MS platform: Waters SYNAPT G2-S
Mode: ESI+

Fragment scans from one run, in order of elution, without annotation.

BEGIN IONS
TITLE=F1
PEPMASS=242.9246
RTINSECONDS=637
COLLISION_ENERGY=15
100.1142 35
124.0867 100
136.0867 65
163.0541 81
170.0751 84
171.1032 70
173.0686 37
183.0902 86
186.1219 60
188.1243 67
204.1510 67
213.1111 40
END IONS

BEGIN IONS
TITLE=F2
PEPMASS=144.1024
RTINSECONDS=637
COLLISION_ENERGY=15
103.9531 9
103.9593 31
132.0808 36
144.1030 100
END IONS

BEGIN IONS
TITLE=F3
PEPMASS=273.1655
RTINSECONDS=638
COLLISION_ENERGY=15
105.0699 37
115.0549 37
134.1005 29
145.9922 57
158.0940 31
163.1140 59
180.0804 94
187.1133 39
189.0910 49
189.1162 75
192.1072 43
198.1075 76
203.1415 96
204.1092 31
205.1105 100
207.1573 37
212.0953 29
216.1743 29
230.1916 76
260.9768 73
273.1669 63
END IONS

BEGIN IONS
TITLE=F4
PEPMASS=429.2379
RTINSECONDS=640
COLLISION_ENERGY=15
112.0162 40
158.9630 70
175.1458 19
224.9931 21
260.0082 29
267.0400 37
278.2962 42
309.0951 23
311.2895 50
311.2979 100
312.2989 54
325.0287 21
329.8629 45
332.2233 28
343.6584 63
343.8492 34
354.8593 23
377.3393 22
389.0900 21
390.0108 25
404.8952 24
406.7220 30
END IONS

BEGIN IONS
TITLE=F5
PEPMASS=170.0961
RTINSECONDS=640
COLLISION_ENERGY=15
117.0587 29
118.0639 14
128.0650 24
133.0808 13
143.0707 35
144.0797 30
152.0568 10
152.0609 21
153.0707 43
153.1601 14
156.0536 29
157.0870 13
158.0997 18
170.0944 100
END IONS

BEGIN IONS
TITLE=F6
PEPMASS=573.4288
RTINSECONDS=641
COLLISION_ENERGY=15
107.9661 6
116.1083 7
124.0181 15
175.0335 6
232.8095 7
235.1653 9
300.0180 7
318.8148 11
336.2470 11
346.7847 8
434.4686 12
485.3389 7
487.1835 7
489.2563 8
507.3607 9
508.1190 9
518.4825 8
542.5026 16
549.8920 8
553.0800 8
570.1564 9
573.4277 100
END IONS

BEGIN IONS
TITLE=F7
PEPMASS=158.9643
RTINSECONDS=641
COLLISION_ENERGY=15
105.0463 63
116.0489 45
122.0844 47
130.0662 36
133.0837 25
146.1007 100
157.0804 27
157.0864 28
END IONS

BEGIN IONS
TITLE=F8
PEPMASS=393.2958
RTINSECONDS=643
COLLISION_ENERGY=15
132.9182 10
150.0266 9
157.0035 6
169.2045 7
171.0840 10
200.8615 18
243.7803 8
256.2003 7
291.9782 6
295.0304 6
305.9142 8
306.0238 7
306.3746 7
310.3054 6
311.8386 6
313.2782 6
322.1057 7
340.8484 10
351.7728 7
379.9271 6
388.3994 8
393.2970 100
END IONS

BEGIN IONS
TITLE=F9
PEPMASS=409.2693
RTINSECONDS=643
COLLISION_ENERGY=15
124.0745 50
159.1013 80
160.9330 44
170.1097 50
189.2401 31
200.9913 35
202.0609 35
227.1423 44
240.9766 44
242.1310 35
247.2679 35
293.2417 37
306.7443 54
322.9139 100
327.0751 37
333.1826 41
343.1303 96
392.1765 43
395.8866 56
395.9506 37
405.6736 39
409.2648 43
END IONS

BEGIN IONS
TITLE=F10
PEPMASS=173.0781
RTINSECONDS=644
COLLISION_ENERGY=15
101.0396 35
108.0801 58
115.0553 100
118.0531 40
128.0630 65
129.0695 35
136.1148 44
145.0889 79
147.0895 44
147.1010 34
148.0838 74
157.0435 77
157.0754 84
157.0873 40
159.0915 60
166.7908 44
170.0955 60
171.0732 51
END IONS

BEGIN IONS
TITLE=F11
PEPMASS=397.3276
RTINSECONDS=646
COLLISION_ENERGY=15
167.1426 23
196.8512 29
200.1051 32
213.0599 100
216.8413 47
254.0372 31
272.2542 37
283.2577 32
340.8706 73
352.3530 23
357.1423 32
358.1468 27
359.1521 37
380.0284 48
397.3257 56
END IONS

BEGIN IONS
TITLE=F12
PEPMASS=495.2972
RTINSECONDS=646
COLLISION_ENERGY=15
137.0084 19
144.0149 60
156.9888 31
158.0307 19
158.9621 100
273.1090 27
273.1748 22
334.3476 45
360.1015 24
374.8588 22
405.9055 20
408.7831 27
417.0932 20
427.2092 22
450.9841 26
END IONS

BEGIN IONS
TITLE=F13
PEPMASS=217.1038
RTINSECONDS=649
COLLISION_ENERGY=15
103.0534 42
133.1019 70
136.0849 52
137.1082 73
150.0339 45
151.9430 58
161.0969 45
176.1194 64
177.0867 55
180.1214 100
END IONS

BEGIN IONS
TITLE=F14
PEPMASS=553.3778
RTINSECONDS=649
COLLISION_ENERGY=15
166.0828 2
168.9829 3
175.0882 3
188.0909 4
200.8626 12
216.8392 4
226.9298 6
268.0620 3
274.1588 4
283.2674 4
311.2891 2
334.3580 3
335.9803 8
380.8291 2
381.0010 2
381.0263 2
428.0931 2
454.3331 3
469.7929 4
549.9973 3
553.3702 49
553.3806 100
END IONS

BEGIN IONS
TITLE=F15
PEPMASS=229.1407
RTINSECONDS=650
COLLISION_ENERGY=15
130.0637 32
180.0814 27
212.0963 28
212.1417 55
216.1259 30
229.1429 100
END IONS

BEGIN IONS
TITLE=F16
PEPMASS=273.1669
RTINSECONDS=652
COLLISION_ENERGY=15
122.0850 27
124.0883 41
132.0792 14
157.0751 15
160.0918 25
176.0789 19
180.0851 40
181.0362 14
187.1281 15
192.8845 25
196.1099 33
201.1195 28
217.1455 26
218.1910 15
223.0880 21
230.0968 10
230.1019 22
231.0988 31
273.1656 100
END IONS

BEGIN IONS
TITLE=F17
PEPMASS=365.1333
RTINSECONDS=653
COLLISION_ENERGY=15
123.1178 27
161.0174 11
167.0875 18
193.0809 15
196.9744 12
210.9347 15
220.1413 15
224.0334 16
227.1300 12
265.9131 12
271.9430 27
296.1649 28
324.3275 15
340.8771 14
353.8869 16
365.1302 100
END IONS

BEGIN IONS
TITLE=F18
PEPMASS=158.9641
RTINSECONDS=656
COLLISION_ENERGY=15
101.0025 31
103.0296 27
107.0766 24
109.0672 73
112.0647 43
113.1292 26
113.8602 100
116.0606 19
116.8929 36
120.8708 75
123.8559 41
124.9822 35
125.9102 25
130.0949 19
130.8475 23
133.0504 29
143.0751 27
143.8295 28
146.0925 35
148.8555 36
END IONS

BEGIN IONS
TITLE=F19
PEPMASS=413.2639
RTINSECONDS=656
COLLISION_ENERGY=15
125.0714 20
127.0504 34
133.0996 31
150.0096 20
171.0143 23
194.1011 19
217.9378 22
234.1967 21
255.1973 20
286.1746 37
298.1342 23
311.7169 26
312.7831 20
326.9636 24
327.2191 31
328.2264 28
329.1248 31
346.0208 41
353.3938 19
358.9248 24
371.2518 20
413.2610 100
END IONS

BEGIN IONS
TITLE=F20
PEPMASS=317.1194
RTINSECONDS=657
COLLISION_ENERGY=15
134.0279 17
145.0773 23
155.1076 18
167.9793 21
184.8913 62
184.9769 14
229.1524 13
233.0998 23
260.1384 25
270.1830 13
271.1493 15
283.1546 23
292.1096 17
295.7591 30
317.1208 100
END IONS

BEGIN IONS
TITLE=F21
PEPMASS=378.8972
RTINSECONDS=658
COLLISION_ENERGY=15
106.0401 53
170.9747 67
173.0929 31
182.0596 56
203.0505 38
206.0040 71
236.1040 36
241.1049 33
242.1156 69
291.1607 53
295.9207 40
331.1501 64
337.1586 100
339.1541 44
END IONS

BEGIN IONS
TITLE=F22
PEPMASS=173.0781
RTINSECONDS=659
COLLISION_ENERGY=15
106.8628 33
107.0488 29
109.1439 23
109.9623 23
117.0467 27
118.0667 100
118.9317 24
119.0986 25
130.0639 22
135.0694 27
136.0838 25
139.0270 32
142.0371 34
142.0866 27
145.8311 28
148.0850 62
148.1623 23
148.9197 27
150.1589 22
156.0591 32
161.0951 23
161.1214 29
END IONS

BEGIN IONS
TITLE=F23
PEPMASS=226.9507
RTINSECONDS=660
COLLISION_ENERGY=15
103.9951 61
104.9936 39
113.0734 47
117.8465 35
120.0443 57
131.0621 69
149.0821 53
154.1542 100
156.0683 41
157.0353 45
158.0870 49
164.8288 33
168.9858 45
170.0949 41
171.0917 59
174.1030 86
184.0972 90
186.0862 35
187.1096 41
200.1135 37
210.0997 59
224.8681 41
END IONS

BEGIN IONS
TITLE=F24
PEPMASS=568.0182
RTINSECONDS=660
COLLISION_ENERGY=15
112.8978 20
144.0776 24
184.8896 34
226.9488 37
226.9534 47
230.8176 18
320.9247 18
321.1247 35
359.2448 37
375.1947 17
397.2310 27
415.0906 17
427.9139 57
435.2966 20
442.1367 20
450.9772 41
527.7899 18
529.3369 26
556.1220 20
561.5508 30
563.8672 37
568.0181 100
END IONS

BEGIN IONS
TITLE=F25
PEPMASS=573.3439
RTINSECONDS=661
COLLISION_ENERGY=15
106.9505 100
122.0689 22
149.9925 22
184.8837 32
186.9173 65
232.8928 23
234.8078 39
242.9238 65
244.9810 29
245.1095 57
300.1843 33
300.8017 23
311.1192 35
351.8321 23
369.1953 45
373.1188 36
430.4642 23
515.2093 32
515.4094 25
531.2700 38
553.3517 45
554.0162 67
END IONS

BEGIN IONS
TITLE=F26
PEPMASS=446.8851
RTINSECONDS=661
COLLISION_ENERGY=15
106.9503 42
159.0310 50
174.9361 92
175.0373 72
175.9512 53
176.1412 39
184.8908 47
188.8951 56
231.0387 47
247.0945 100
247.2423 69
269.0701 50
307.2611 72
314.6936 39
318.1711 42
319.8848 69
331.7117 75
373.1577 61
391.1126 78
407.2025 39
421.4796 47
END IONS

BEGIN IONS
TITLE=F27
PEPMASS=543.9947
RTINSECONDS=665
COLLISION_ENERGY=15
114.8921 41
122.9260 75
123.9422 59
158.9654 43
161.0515 43
191.0620 70
199.0898 38
200.8683 36
207.0014 75
216.8383 39
224.0271 43
226.9425 36
234.0564 41
251.0263 66
255.9517 45
337.0276 100
339.6970 39
341.0462 59
365.8892 48
398.1199 36
407.1493 52
409.2688 50
END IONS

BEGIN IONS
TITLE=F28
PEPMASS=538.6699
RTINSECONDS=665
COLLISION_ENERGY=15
182.9007 20
200.8641 100
216.8428 43
254.0637 15
256.8267 17
285.0128 17
299.0568 27
329.0951 31
331.2297 26
338.8319 17
345.2365 38
347.9930 15
357.8942 34
386.1837 18
404.7774 56
415.0341 18
427.2546 20
460.8867 36
468.2732 30
506.1005 24
524.4692 24
530.1821 29
END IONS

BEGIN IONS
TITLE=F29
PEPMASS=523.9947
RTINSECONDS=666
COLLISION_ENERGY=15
112.8953 67
128.9890 62
130.1075 36
153.0629 54
184.8865 45
200.0890 36
216.8351 71
227.2011 45
232.8159 48
253.0100 100
283.2611 52
304.1007 62
319.8883 50
367.0399 48
399.1586 52
405.1364 57
411.0295 60
434.9379 40
442.5089 38
477.5601 67
479.2164 38
510.1795 50
END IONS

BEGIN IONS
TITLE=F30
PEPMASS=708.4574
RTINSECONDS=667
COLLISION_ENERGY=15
156.0641 1
158.9629 2
197.7644 1
228.7535 1
242.9234 2
275.2185 2
373.8331 2
420.8161 2
424.3153 1
507.8062 1
514.7710 2
572.5798 2
581.4772 1
606.7945 2
614.0934 1
623.2413 2
636.9097 1
647.4704 2
661.6820 2
671.8600 1
704.2981 1
708.4584 100
END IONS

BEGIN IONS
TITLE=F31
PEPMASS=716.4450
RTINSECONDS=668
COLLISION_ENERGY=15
106.9521 9
122.9251 8
158.9620 11
169.1006 5
221.0067 6
224.9927 6
242.9241 13
362.7605 7
376.7822 5
378.9029 6
393.3187 9
414.0534 5
521.1179 5
572.9248 6
646.5742 5
671.9479 5
682.1441 5
686.4321 11
686.4539 15
686.9347 5
714.6926 5
716.4420 100
END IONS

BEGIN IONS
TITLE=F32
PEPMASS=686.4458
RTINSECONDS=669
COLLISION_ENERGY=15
128.9578 1
228.2036 1
267.9993 1
324.8721 1
333.7599 1
343.0106 1
344.9091 1
402.8848 1
501.2055 1
532.9638 1
545.0041 1
592.7104 1
611.3619 1
613.1751 1
633.5473 1
642.5580 1
647.9178 1
654.1223 1
658.7411 1
670.0256 1
686.4446 100
END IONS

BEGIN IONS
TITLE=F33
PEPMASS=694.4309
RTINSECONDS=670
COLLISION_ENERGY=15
128.9568 5
135.9767 4
158.9635 11
254.8999 6
279.8420 8
311.2954 11
375.0504 4
465.2841 6
490.9250 4
503.7578 5
526.9213 4
566.7144 5
640.1063 5
642.9059 5
643.3209 5
649.4108 4
650.3384 7
664.4368 28
675.4366 5
676.7125 4
694.4214 36
694.4352 100
END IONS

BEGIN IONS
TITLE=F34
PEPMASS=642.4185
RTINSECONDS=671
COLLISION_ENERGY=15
152.0574 1
163.9745 1
178.1149 1
226.2404 1
232.1028 1
256.8727 1
269.3374 1
296.7473 1
343.9101 1
358.0505 1
361.8731 1
369.2157 1
412.2336 1
423.8801 1
424.0941 1
438.3326 1
467.6876 1
500.8336 1
519.2461 1
577.4590 1
638.5512 1
642.4189 100
END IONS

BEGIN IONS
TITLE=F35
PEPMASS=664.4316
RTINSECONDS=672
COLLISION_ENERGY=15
122.8509 3
122.9234 3
188.0079 3
214.0230 3
248.3017 4
363.0436 2
407.8905 3
436.3977 3
479.0219 3
488.4440 3
520.2518 6
526.1421 3
571.4927 3
615.9335 4
619.3193 3
620.4009 3
620.6381 3
621.0758 3
622.0626 4
623.0632 4
629.8829 4
664.4314 100
END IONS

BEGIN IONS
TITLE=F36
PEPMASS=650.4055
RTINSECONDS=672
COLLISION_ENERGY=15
106.9504 6
117.9910 6
158.9621 5
158.9671 4
198.0902 3
241.9925 5
242.9219 7
274.7952 4
296.9679 6
299.7147 5
302.7378 4
310.9921 4
378.8166 4
400.1247 5
546.2940 7
567.1996 3
598.8828 5
599.9065 3
606.3881 5
614.2267 4
620.4039 14
650.4060 100
END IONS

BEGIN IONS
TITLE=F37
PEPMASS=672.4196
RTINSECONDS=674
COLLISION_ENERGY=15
114.8922 34
125.0237 58
180.0362 34
182.0621 62
246.0278 57
256.8495 49
262.8956 58
273.0139 60
276.8683 43
339.8533 36
358.1630 55
412.7693 53
468.9933 58
471.1802 75
501.3300 72
604.4099 43
606.8893 87
617.2216 64
632.4301 43
640.4388 62
670.5278 100
672.4296 81
END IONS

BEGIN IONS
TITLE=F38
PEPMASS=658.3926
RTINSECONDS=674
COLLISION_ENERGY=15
106.9515 36
123.0813 47
158.0318 53
158.9616 71
218.9664 36
238.9507 100
250.9607 51
259.9305 51
260.8907 42
261.9667 40
313.2749 38
317.1075 47
319.0348 53
320.9096 47
327.0186 42
343.0745 75
352.8536 82
371.0742 42
500.8128 55
510.4563 58
595.3811 40
658.3881 40
END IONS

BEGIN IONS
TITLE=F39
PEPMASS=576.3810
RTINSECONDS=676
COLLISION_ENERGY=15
121.0673 1
191.1444 1
241.8321 1
246.7476 1
291.3083 1
314.1818 1
371.3977 1
401.3817 1
436.3215 1
438.5080 1
439.2917 1
442.4506 1
448.1978 1
511.0072 2
545.8619 1
554.2650 1
565.8809 1
569.7509 1
572.8311 1
573.8475 1
574.3420 1
576.3804 100
END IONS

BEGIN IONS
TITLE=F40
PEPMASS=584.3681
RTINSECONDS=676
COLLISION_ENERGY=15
112.8964 5
119.9995 5
184.9805 5
232.8092 5
244.8425 5
285.2767 5
290.8667 6
292.7600 5
303.0813 5
312.9727 5
317.8864 5
363.1603 5
371.2278 10
414.1071 5
419.7253 5
438.2842 5
473.9689 5
491.3417 6
496.7915 5
554.3762 8
564.3158 5
584.3686 100
END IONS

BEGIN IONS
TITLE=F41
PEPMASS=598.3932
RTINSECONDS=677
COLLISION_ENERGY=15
120.9856 61
122.9257 68
158.9622 78
186.8919 71
200.8606 100
255.0976 67
258.0526 47
297.2042 65
322.2128 78
327.1690 55
329.1369 49
329.1684 59
429.1308 61
446.3183 47
468.8789 59
481.4387 86
554.8684 73
559.5284 57
562.3057 80
571.3483 53
586.7659 84
598.4000 86
END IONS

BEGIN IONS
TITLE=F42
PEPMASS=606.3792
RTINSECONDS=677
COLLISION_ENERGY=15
135.1163 28
147.0662 27
166.9491 27
200.8622 43
226.9516 40
249.2915 28
275.9799 35
281.0407 36
281.0470 39
333.9083 52
336.0878 27
344.2219 24
355.0645 100
424.2550 35
487.3210 32
489.0531 24
529.9276 30
545.3517 29
548.1748 30
557.8552 32
589.7408 24
606.3833 40
END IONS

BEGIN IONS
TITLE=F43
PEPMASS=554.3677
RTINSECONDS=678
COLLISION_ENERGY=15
108.0785 1
146.9249 1
149.0180 1
212.9062 1
216.8368 1
217.8352 1
286.8190 1
311.2928 2
332.3780 1
343.9731 1
353.1717 1
380.6995 1
396.0867 1
413.9262 1
420.1102 2
466.2995 2
475.1423 1
475.7996 2
480.1714 1
500.7020 1
539.4059 1
554.3682 100
END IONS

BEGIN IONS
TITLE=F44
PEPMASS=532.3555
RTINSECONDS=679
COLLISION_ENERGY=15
134.9582 3
144.8371 3
157.0671 3
194.0698 3
275.9570 4
327.2005 4
335.0725 3
342.1490 3
342.2330 3
345.2755 3
373.9832 3
402.0367 3
405.6646 3
407.0099 3
414.4311 3
426.6849 3
469.8488 3
500.0124 3
506.1996 3
513.5320 3
530.8552 3
532.3551 100
END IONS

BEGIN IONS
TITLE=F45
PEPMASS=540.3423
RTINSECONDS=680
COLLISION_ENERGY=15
114.0860 44
150.9775 26
166.0043 43
200.8619 48
203.0261 29
203.0309 24
270.7741 34
321.1211 35
347.1228 28
347.1442 28
373.0955 26
412.9023 26
443.9388 35
453.9476 32
456.5244 33
482.5114 35
510.3332 46
510.3427 85
515.0090 51
532.8578 26
536.7952 33
540.3450 100
END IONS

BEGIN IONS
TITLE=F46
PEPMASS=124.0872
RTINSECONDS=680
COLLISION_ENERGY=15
103.1510 38
107.0600 71
124.0886 100
END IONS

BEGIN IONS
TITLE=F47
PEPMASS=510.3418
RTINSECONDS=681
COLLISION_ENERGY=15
112.8995 2
124.9211 2
182.8949 3
186.9158 4
200.0670 2
227.1397 2
281.0781 2
289.8753 5
299.2578 2
313.1812 2
373.2292 4
399.1200 2
406.3683 2
409.7487 4
423.1822 3
456.9557 3
467.9129 5
490.1149 5
492.3364 2
492.7443 3
506.2238 2
510.3402 100
END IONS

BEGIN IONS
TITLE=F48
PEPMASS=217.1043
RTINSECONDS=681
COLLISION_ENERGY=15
107.0704 40
109.0748 57
124.0506 73
134.0600 50
134.0770 65
134.0974 80
149.0949 100
158.0589 100
159.0859 40
160.0751 77
160.1076 65
161.0724 58
161.1158 83
163.0311 83
163.0863 67
175.0870 67
182.0884 62
187.0952 70
188.1189 80
200.1195 45
201.1128 43
217.1016 38
END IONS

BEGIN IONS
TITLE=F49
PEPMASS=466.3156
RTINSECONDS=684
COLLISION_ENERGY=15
108.1381 19
153.0488 40
155.9910 23
187.7752 21
208.8112 30
218.8609 19
235.7850 40
287.8778 30
306.3004 19
314.1473 20
319.8756 21
345.0122 20
346.3278 20
361.8828 21
369.0401 22
378.4432 21
396.3994 19
405.0388 19
416.2981 30
452.6794 26
463.9799 36
466.3169 100
END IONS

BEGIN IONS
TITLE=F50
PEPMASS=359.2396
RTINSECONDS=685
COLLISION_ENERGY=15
117.0706 7
184.8925 6
194.0859 8
197.1125 6
198.0909 4
199.1003 5
200.8635 9
222.7499 5
240.2436 6
240.2622 10
263.9952 4
277.1237 6
300.1544 7
320.1821 5
330.1288 5
341.0553 6
344.0678 5
356.3994 8
359.2363 81
359.2424 100
END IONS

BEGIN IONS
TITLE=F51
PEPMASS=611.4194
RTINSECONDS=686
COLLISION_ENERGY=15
122.9233 8
181.0876 5
200.8608 7
207.0343 5
222.0859 12
255.2305 11
266.0409 6
266.9972 7
275.8907 5
283.0554 6
326.9561 6
330.3306 5
355.0694 7
356.0710 11
357.0685 9
367.1766 10
393.2771 6
400.1111 6
400.9817 6
469.8143 7
536.3842 6
611.4246 100
END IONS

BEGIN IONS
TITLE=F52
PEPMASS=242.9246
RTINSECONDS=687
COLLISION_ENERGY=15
100.9878 49
104.9588 57
124.0888 61
124.8363 82
132.0569 57
150.1274 80
151.9223 100
164.1763 75
165.9230 73
172.1839 51
175.8557 75
177.9661 82
182.0955 71
189.9773 100
190.9787 59
191.2342 57
199.1207 49
200.1173 76
213.2453 55
227.1223 49
230.1128 88
233.9348 47
END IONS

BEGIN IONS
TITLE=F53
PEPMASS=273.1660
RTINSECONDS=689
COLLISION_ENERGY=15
115.0574 17
123.9862 13
130.0672 16
144.0875 26
148.0857 19
149.1142 29
151.0903 29
162.1259 13
182.0938 14
187.1096 18
196.1129 16
199.0914 28
202.1344 29
214.1352 18
217.0668 23
249.0981 13
255.7663 30
258.2210 25
262.8281 20
273.1677 100
END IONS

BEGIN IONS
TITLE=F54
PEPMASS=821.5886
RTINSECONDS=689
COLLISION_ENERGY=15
124.9236 38
218.9238 38
232.8991 53
264.8435 33
283.2687 100
316.9401 35
402.8410 70
436.8534 59
462.5515 39
486.8372 33
501.8518 91
549.4832 50
620.7320 33
648.4987 36
659.7335 39
675.4654 38
679.5053 36
681.8309 53
684.7882 39
700.4030 50
775.0271 47
821.5959 87
END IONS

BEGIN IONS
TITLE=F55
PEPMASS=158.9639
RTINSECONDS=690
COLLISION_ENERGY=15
106.0624 71
117.0564 94
143.0453 79
143.0739 92
143.0776 48
145.0739 65
145.0799 100
END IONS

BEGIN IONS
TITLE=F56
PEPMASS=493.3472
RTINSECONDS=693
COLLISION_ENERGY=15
186.1846 13
193.1159 7
225.0326 7
238.1432 10
247.0602 14
287.1440 12
327.2487 9
327.2599 17
343.2251 10
344.2180 12
349.2314 10
357.1436 14
359.1273 8
359.2165 17
370.3047 17
381.1395 10
435.2639 7
455.3051 10
456.9169 9
493.3440 100
END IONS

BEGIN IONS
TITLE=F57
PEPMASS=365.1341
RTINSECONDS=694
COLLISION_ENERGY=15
120.0818 53
150.1012 28
192.0263 55
198.9603 100
202.1234 36
232.9361 24
237.1088 29
250.1379 74
294.2112 36
297.8576 26
314.2497 50
322.1481 29
365.1372 50
END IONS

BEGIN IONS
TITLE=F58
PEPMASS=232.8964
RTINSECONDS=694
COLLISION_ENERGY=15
107.0871 28
118.0657 49
135.1053 26
144.0823 100
145.0850 42
149.0625 66
150.0926 87
154.0815 36
159.1053 64
160.0838 36
162.0860 36
162.1991 51
163.1375 87
174.1142 43
174.1253 94
175.0970 43
176.1221 49
192.1337 38
216.1545 40
217.1409 36
END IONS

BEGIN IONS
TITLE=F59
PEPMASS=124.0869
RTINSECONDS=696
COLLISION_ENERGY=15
100.0289 14
104.1032 11
108.9120 10
112.8875 14
120.9399 18
124.0892 100
END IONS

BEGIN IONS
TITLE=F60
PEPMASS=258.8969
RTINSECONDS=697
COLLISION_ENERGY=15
106.0655 37
110.1295 34
123.0933 39
139.0531 46
143.0751 37
145.0634 35
150.9747 57
153.1209 33
154.0666 30
163.0973 65
163.1250 54
176.8395 74
186.0939 33
189.1135 100
200.0972 48
200.1428 61
204.1079 41
205.0924 61
211.0472 57
212.1377 50
221.0566 76
243.1538 65
END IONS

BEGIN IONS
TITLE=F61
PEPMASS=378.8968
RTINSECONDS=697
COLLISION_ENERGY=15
119.0879 43
123.0425 59
163.1020 59
171.0604 65
184.0865 43
192.0737 51
232.0594 62
239.0214 100
252.0664 54
253.1414 43
257.0204 43
282.1957 73
294.1314 41
334.1915 70
337.1264 92
354.3302 46
END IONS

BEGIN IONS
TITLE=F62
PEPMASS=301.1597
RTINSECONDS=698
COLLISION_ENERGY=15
137.1098 51
138.0869 49
138.0926 41
143.0861 44
146.0346 59
190.1528 100
198.0565 73
240.2328 66
243.1430 76
255.1550 41
301.1568 83
END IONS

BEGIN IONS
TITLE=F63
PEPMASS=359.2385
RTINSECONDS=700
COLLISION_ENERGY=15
142.9404 3
158.1898 3
168.1212 6
186.0906 3
188.9943 4
242.2879 6
248.2779 3
253.1954 7
253.8810 3
265.1076 8
267.0004 5
281.1214 3
284.3474 6
291.2822 3
301.8186 4
303.1450 6
306.2160 4
315.2287 6
321.0006 3
347.8254 3
354.3803 4
359.2392 100
END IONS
